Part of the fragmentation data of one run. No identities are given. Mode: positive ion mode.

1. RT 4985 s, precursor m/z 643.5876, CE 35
355.0890, 999
625.7200, 960
511.4305, 654
429.3150, 566
339.1921, 518
594.4526, 513
498.2877, 503
565.5396, 503
341.1652, 483
409.3115, 462
527.3646, 457
471.4389, 434
483.3181, 434
439.3098, 431
353.2189, 395
295.3522, 373
607.9217, 373
452.9075, 373
265.1194, 358
496.9503, 350
385.1730, 334
206.7859, 331
634.4068, 327
381.4195, 311
443.7578, 308
421.1659, 307
451.4330, 296
406.2209, 296
487.1586, 288
465.3508, 287
531.2051, 286
614.3113, 286
369.1415, 263
602.1032, 228
441.3560, 223
537.5572, 222

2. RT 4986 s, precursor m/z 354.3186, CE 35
313.2461, 999
336.2654, 617
331.0551, 383
295.2637, 79
337.2516, 36

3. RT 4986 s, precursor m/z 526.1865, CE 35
508.2695, 999
507.5397, 934
509.2183, 429
480.2637, 423
469.8705, 368
476.9483, 291
456.8814, 288
300.0431, 288
352.2164, 269
294.2600, 239
296.2466, 233
351.3367, 232
279.2320, 229
493.7064, 218
365.2106, 211
403.2148, 195
459.1779, 193
255.0035, 183
393.1496, 179
262.2175, 177
355.2216, 166
453.1578, 162
467.3802, 160
280.0521, 155
281.8899, 154
463.3879, 153
396.1635, 153
353.6938, 140
426.3414, 140
269.2117, 140
211.1953, 135
165.1131, 134
352.9688, 129
338.3359, 128
409.3334, 124
160.2020, 118

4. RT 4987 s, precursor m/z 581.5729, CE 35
521.3832, 999
563.3871, 982
564.5121, 566
409.2338, 371
367.2407, 344
523.4547, 302
477.3363, 290
535.3940, 264
353.1713, 251
407.4773, 226
305.1978, 225
265.3252, 209
537.5284, 194
375.3059, 192
493.3560, 184
540.1633, 181
507.3004, 164
480.1637, 157
545.5290, 155
449.1848, 147
435.0628, 145
349.2815, 129
337.2057, 117
365.4324, 116
433.4162, 110
255.0974, 109
405.2140, 107
321.1964, 107
351.1028, 106
491.2267, 98
323.2253, 96
311.1578, 92
279.0542, 90
268.7516, 88
289.0418, 88
263.0432, 82

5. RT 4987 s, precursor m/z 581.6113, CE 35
563.3078, 999
521.1763, 510
309.2397, 314
337.1553, 310
493.3424, 241
297.0891, 238
451.3013, 237
379.3204, 224
293.1243, 221
291.3292, 219
365.1113, 211
395.3202, 199
564.3572, 198
335.2111, 189
495.1417, 186
519.4792, 160
540.2904, 158
409.0998, 158
393.2225, 156
437.0840, 150
391.0832, 141
463.9765, 139
423.3274, 136
477.3470, 136
265.0519, 135
463.1627, 132
321.2907, 131
480.2361, 129
459.4604, 119
546.5711, 118
536.2670, 116
523.3976, 106
537.2899, 105
178.9664, 101
251.2377, 101
479.2789, 97

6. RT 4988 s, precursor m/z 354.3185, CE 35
313.2823, 999
336.2625, 635
331.1655, 395
312.6758, 90
295.1581, 76

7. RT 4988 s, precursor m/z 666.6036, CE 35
649.2080, 999
648.3047, 918
277.2750, 558
566.8297, 394
465.3820, 323
620.9584, 290
346.1989, 269
291.3166, 268
478.9697, 256
631.4883, 241
270.1755, 232
621.8878, 200
449.4765, 183
510.5563, 176
340.1521, 174
492.4058, 174
606.8820, 166
624.9072, 164
521.3719, 163
610.4334, 159
550.6467, 155
378.7944, 152
605.9988, 146
509.2944, 145
278.8072, 139
344.2365, 132
424.3634, 130
568.1070, 127
608.3682, 127
570.9589, 126
311.2828, 126
578.2843, 126
355.9941, 121
391.1296, 114
609.4939, 110
484.2327, 109

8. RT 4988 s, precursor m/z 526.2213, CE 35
508.3145, 999
509.3010, 987
507.2216, 894
465.4709, 523
412.4246, 449
466.2675, 435
481.3542, 397
437.4133, 381
480.4116, 376
416.7454, 343
293.3615, 297
267.2838, 296
448.4874, 265
396.2670, 251
479.4225, 234
395.4446, 220
354.4229, 219
462.7585, 218
327.3286, 205
191.8617, 187
290.3135, 180
209.1908, 170
350.1503, 166
436.7657, 161
409.1479, 156
282.2393, 151
468.5613, 147
424.1733, 129
400.4804, 124
334.2378, 124
295.1989, 123
438.4131, 123
452.3702, 122
439.9936, 119
337.0813, 118
240.2062, 112

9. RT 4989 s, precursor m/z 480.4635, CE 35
462.3045, 999
420.0890, 269
463.3453, 259
376.3605, 183
178.9821, 156
422.5157, 141
392.3947, 120
308.3489, 117
391.4107, 116
434.4106, 107
421.0220, 101
402.7245, 101
351.2333, 99
406.2507, 96
364.3678, 94
464.2491, 89
295.2307, 85
293.3629, 83
340.1464, 83
321.2592, 80
339.1033, 79
423.3327, 78
427.0006, 78
405.3055, 77
380.4631, 76
249.9761, 70
378.1447, 68
328.8031, 62
418.2790, 62
267.9355, 60
349.0596, 56
309.0377, 56
416.3525, 55
219.9052, 49
352.2711, 49
152.8870, 49

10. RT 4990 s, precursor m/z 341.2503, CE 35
325.2084, 999
307.3549, 77
324.1877, 63

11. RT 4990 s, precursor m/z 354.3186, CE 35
313.2200, 999
336.3463, 440
330.9846, 348
295.1187, 77

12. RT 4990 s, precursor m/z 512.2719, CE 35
494.2928, 999
452.4161, 229
493.4464, 225
197.2095, 189
404.8226, 183
495.5010, 180
397.1267, 155
392.6848, 140
481.2573, 138
323.3878, 132
450.5423, 131
228.0648, 125
282.2441, 123
477.2387, 118
466.2559, 117
393.4263, 112
440.5186, 111
483.0042, 109
369.4164, 106
327.3925, 105
340.4061, 105
454.4111, 103
321.2511, 102
193.9076, 96
312.1678, 93
354.2013, 92
383.0085, 85
476.3220, 80
235.2327, 74
467.2443, 69
303.3270, 66
445.6567, 62
435.1798, 56
182.0128, 55
221.2189, 55
500.8088, 55

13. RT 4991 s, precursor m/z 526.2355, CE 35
507.8073, 999
508.4918, 356
354.2191, 355
394.1757, 290
408.0782, 255
388.9808, 245
338.3835, 241
510.3290, 233
327.1498, 203
384.6563, 169
487.5153, 165
308.3103, 155
457.7011, 124
208.0698, 120
396.2523, 115
465.1135, 112
477.1606, 104
495.5715, 97
151.1951, 95
435.9428, 92
436.9998, 92
466.5215, 91
491.1887, 91
472.6555, 87
420.2969, 87
203.0962, 84
509.3751, 81
382.4155, 80
496.6677, 75
512.4023, 72
344.3340, 71
235.1813, 71
448.9853, 71
440.4332, 71
390.9385, 71
241.2397, 68

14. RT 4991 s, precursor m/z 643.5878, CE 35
626.2645, 999
627.2172, 486
591.2764, 395
550.7527, 379
380.8082, 318
449.0963, 314
586.5184, 284
193.1626, 267
463.2860, 259
395.2010, 257
608.4506, 249
488.2372, 233
416.2715, 230
580.4453, 226
269.1954, 224
384.3553, 208
583.6534, 199
435.2395, 195
195.0793, 190
612.7646, 189
206.8602, 182
413.3325, 171
510.4866, 165
465.3400, 165
248.8313, 161
447.3941, 159
310.1811, 159
593.0705, 154
415.4405, 152
569.2073, 151
325.3799, 151
370.1523, 146
551.3935, 141
601.6677, 140
419.4827, 139
279.2174, 134

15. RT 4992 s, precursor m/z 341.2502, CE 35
323.2574, 999
247.2619, 55
135.1276, 41
305.2390, 30

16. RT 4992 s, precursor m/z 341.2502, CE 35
325.1613, 999
307.3149, 67

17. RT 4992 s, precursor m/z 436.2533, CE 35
418.1627, 999
392.4395, 251
400.3583, 237
377.8274, 224
419.2596, 217
395.0074, 193
387.3543, 140
278.2421, 126
373.3018, 113
405.1727, 104
335.1118, 96
358.0669, 91
175.0807, 89
292.2036, 81
375.1386, 80
357.1885, 77
336.3245, 76
427.5132, 74
136.8683, 66
123.0601, 63
183.0820, 59
406.2472, 58
164.9147, 56
262.1843, 50
172.1343, 47
223.2109, 44
182.1143, 42
208.9496, 42
320.0618, 40
191.9286, 35
291.0225, 35
376.2124, 35
346.9288, 31
339.1509, 30

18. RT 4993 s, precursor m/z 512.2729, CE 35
494.3693, 999
452.4662, 257
171.2144, 224
169.0311, 204
495.1216, 155
421.1517, 148
476.5303, 140
386.0161, 137
420.4773, 123
416.7025, 108
422.0068, 105
256.9942, 104
449.7598, 95
419.0588, 91
397.9147, 91
266.2456, 89
417.3186, 87
325.1261, 82
252.0155, 76
453.9587, 75
405.1834, 73
366.1281, 69
208.9782, 67
323.3185, 67
401.6619, 62
205.1998, 60
259.2413, 57
243.2538, 57
455.3625, 57
342.3605, 57
448.1233, 54
382.3693, 54
255.2697, 51
247.9406, 51
168.1304, 51
463.4007, 45

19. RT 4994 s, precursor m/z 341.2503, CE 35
323.2671, 999
247.3111, 64
134.9807, 41
121.0559, 35
305.2964, 31

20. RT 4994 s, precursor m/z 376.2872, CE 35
341.1002, 999
358.1761, 660
327.2393, 365
358.9085, 251
222.1602, 147
248.8854, 142
121.0659, 142
289.2509, 134
192.1021, 133
195.0409, 126
299.1088, 113
227.1930, 105
127.1159, 98
232.8315, 98
319.0353, 91
230.0858, 90
314.0746, 90
210.1863, 83
206.9201, 79
124.8942, 75
201.0975, 67
178.1989, 67
313.1348, 67
119.0205, 63
334.3781, 63
275.9745, 60
328.1974, 58
315.7428, 58
291.3071, 57
167.1464, 53
123.9559, 53
246.2810, 53
304.3146, 47
155.0514, 46
182.1917, 43
330.4058, 40

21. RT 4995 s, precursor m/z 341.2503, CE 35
325.1937, 999
307.3061, 73

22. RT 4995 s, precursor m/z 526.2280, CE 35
507.9547, 999
477.1474, 330
424.3776, 263
494.6783, 256
263.0930, 201
327.0844, 189
484.0965, 170
351.2430, 165
272.2605, 162
440.2734, 157
468.2009, 143
294.2311, 141
490.0590, 137
149.0829, 124
438.0354, 123
364.1360, 117
466.4337, 114
392.2014, 111
254.2515, 108
417.4679, 106
508.6099, 103
357.1002, 90
479.9061, 90
324.0122, 86
293.2418, 85
296.1887, 82
422.2798, 82
427.2521, 77
386.8077, 77
481.4647, 73
396.3340, 69
425.1936, 69
337.1639, 69
339.3477, 65
450.5256, 65
381.3392, 61

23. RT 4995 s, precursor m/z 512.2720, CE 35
494.5750, 999
445.2256, 834
326.2729, 698
424.4757, 609
321.1629, 509
451.6879, 490
438.4568, 386
476.3980, 364
224.1720, 344
398.2811, 308
455.1216, 305
462.9352, 304
307.3423, 300
454.2838, 292
448.9418, 263
365.9699, 246
462.1871, 237
149.1379, 218
391.1753, 218
238.9666, 216
225.1481, 208
467.4468, 197
259.1860, 177
296.3649, 177
450.1086, 177
495.5068, 167
348.4066, 157
204.8117, 157
381.1172, 157
159.9907, 149
354.7590, 149
153.0350, 147
365.3428, 147
386.3885, 146
481.1849, 137
269.2574, 137

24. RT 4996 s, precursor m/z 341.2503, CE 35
323.1860, 999
247.2811, 51
134.9961, 42

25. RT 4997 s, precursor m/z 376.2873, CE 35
358.7088, 999
341.0724, 512
345.0284, 335
359.4269, 180
357.8243, 167
330.2969, 145
161.1660, 125
180.9137, 120
193.1982, 118
287.2768, 105
169.1310, 104
332.1956, 102
327.0053, 87
299.1698, 85
213.0029, 78
348.1361, 68
147.0604, 64
295.7137, 63
301.1423, 63
279.2583, 61
279.9700, 54
319.2070, 51
284.2429, 49
336.2704, 49
370.3190, 49
152.1913, 47
191.0191, 44
341.8539, 41
302.7578, 39
266.0521, 35
331.1130, 35
223.2538, 33
288.2109, 32
130.9091, 31
311.2203, 30

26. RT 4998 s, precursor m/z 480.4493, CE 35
462.4080, 999
463.5163, 566
449.4518, 470
422.3465, 390
326.7055, 329
390.3586, 264
420.2361, 257
336.2550, 221
263.2741, 205
405.1771, 175
421.1820, 163
269.0720, 159
444.5062, 150
195.1999, 145
437.9030, 142
434.4254, 141
365.2407, 135
374.9308, 135
335.2168, 132
243.2274, 127
295.1382, 123
380.3907, 121
377.2867, 115
205.2089, 112
152.8135, 103
358.3089, 102
453.4980, 101
259.0590, 100
322.2911, 100
417.8558, 99
362.2984, 99
278.2758, 99
320.8887, 96
393.3784, 95
238.9037, 90
365.9740, 88

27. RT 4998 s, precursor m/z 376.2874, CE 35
358.2877, 999
359.1833, 751
341.2139, 544
319.1413, 426
355.7900, 321
340.2373, 291
327.1548, 275
316.0148, 210
214.1195, 160
191.2205, 148
197.1895, 148
265.2460, 134
281.0767, 130
134.9949, 127
141.1294, 124
231.0758, 119
313.1560, 112
273.3009, 112
301.8885, 106
160.9261, 101
246.3125, 100
335.0646, 100
210.1270, 93
149.0813, 83
139.0771, 82
239.2700, 82
249.1933, 82
150.8781, 82
290.1317, 76
156.9075, 71
204.7744, 58
288.2191, 53
155.8546, 52

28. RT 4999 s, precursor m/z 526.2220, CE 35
508.5572, 999
235.2811, 252
336.3635, 218
327.1299, 217
466.5057, 213
280.3045, 210
437.4255, 205
449.2643, 198
352.1969, 169
465.4239, 167
304.0343, 165
445.2358, 146
469.4719, 136
218.2218, 135
452.5104, 131
391.3861, 122
509.3574, 120
307.2032, 119
319.3055, 111
381.2441, 105
421.3369, 103
239.1714, 102
318.0684, 99
456.7621, 91
498.2618, 91
342.3776, 90
400.4852, 89
283.1799, 88
314.7524, 87
227.1318, 78
416.3950, 76
484.9067, 75
461.4630, 75
431.4219, 67
301.8968, 64
368.1409, 63

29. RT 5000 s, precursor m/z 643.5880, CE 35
609.2449, 999
626.4316, 824
627.4140, 664
311.0501, 557
595.1459, 504
591.2232, 489
565.1708, 475
266.1654, 406
550.3922, 398
600.6210, 326
500.3124, 289
393.3138, 275
340.9034, 263
459.2867, 258
608.0955, 255
366.9786, 251
597.7897, 227
570.4262, 225
377.3236, 220
421.3320, 219
630.5096, 216
445.3788, 216
301.0504, 203
277.3472, 197
400.0553, 180
410.2478, 178
486.1664, 162
353.0722, 159
517.0636, 155
438.9881, 151
225.1554, 149
599.4040, 149
253.8396, 149
463.3611, 149
354.9600, 136
325.0595, 133

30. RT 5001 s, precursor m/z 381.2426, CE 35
363.1931, 999
323.2808, 66
321.3384, 54
293.3057, 37

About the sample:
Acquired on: LTQ-FT (Thermo Fisher Scientific)
This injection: blank injection
Project: LC-MS analysis of parsley
